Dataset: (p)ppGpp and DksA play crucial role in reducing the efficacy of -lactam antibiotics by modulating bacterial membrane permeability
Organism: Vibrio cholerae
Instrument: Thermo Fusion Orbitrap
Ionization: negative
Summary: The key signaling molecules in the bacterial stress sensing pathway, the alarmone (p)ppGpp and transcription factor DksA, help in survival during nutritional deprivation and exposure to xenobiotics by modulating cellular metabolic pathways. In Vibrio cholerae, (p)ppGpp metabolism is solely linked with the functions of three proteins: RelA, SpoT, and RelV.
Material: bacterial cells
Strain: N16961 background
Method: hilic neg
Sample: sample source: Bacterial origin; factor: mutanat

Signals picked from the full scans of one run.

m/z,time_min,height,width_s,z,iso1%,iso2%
240.0646,2.42,1.2e4,41,-,-,-
155.0461,2.42,1.2e4,20,-,-,-
278.9815,2.42,1.1e4,27,-,-,-
195.0874,2.42,9.7e3,20,-,-,-
171.0274,2.42,9.6e3,9,-,-,-
278.9943,2.42,6.5e3,14,-,-,-
122.0327,2.42,5.7e3,18,-,-,-
84.0089,2.42,5.1e3,14,-,-,-
290.0648,2.42,4.9e3,11,-,-,-
420.2505,2.45,5.7e4,7,-,-,-
459.2025,2.45,4.8e4,11,-,-,-
263.0190,2.45,3.9e4,11,-,-,-
243.9681,2.45,2.7e4,9,-,-,-
217.0121,2.45,2.7e4,7,-,-,-
164.9538,2.45,2.4e4,11,-,-,-
172.9857,2.45,2.0e4,11,-,-,-
356.1213,2.45,2.0e4,11,-,-,-
146.9829,2.45,1.6e4,9,-,-,-
311.0987,2.45,1.5e4,11,-,-,-
225.0629,2.45,1.5e4,11,-,-,-
336.9516,2.45,1.5e4,11,-,-,-
371.0499,2.45,1.0e4,7,-,-,-
245.0692,2.45,8.7e3,21,-,-,-
247.0451,2.45,6.3e3,7,-,-,-
221.0667,2.48,4.3e4,30,-,-,-
280.0364,2.48,3.3e4,30,-,-,-
281.0878,2.48,2.9e4,28,-,-,-
352.9716,2.48,2.7e4,25,-,-,-
420.0721,2.48,1.9e4,7,-,-,-
162.0420,2.48,1.9e4,9,-,-,-
171.9469,2.48,1.8e4,14,-,-,-
197.0568,2.48,7.5e3,25,-,-,-
282.0466,2.48,7.4e3,23,-,-,-
325.0112,2.48,7.1e3,18,-,-,-
338.9489,2.48,6.5e3,7,-,-,-
135.0467,2.48,6.5e3,14,-,-,-
143.9784,2.48,4.9e3,21,-,-,-
285.7834,2.48,4.9e3,16,-,-,-
231.0446,2.50,5.0e4,11,-,-,-
330.2036,2.50,3.8e4,14,-,-,-
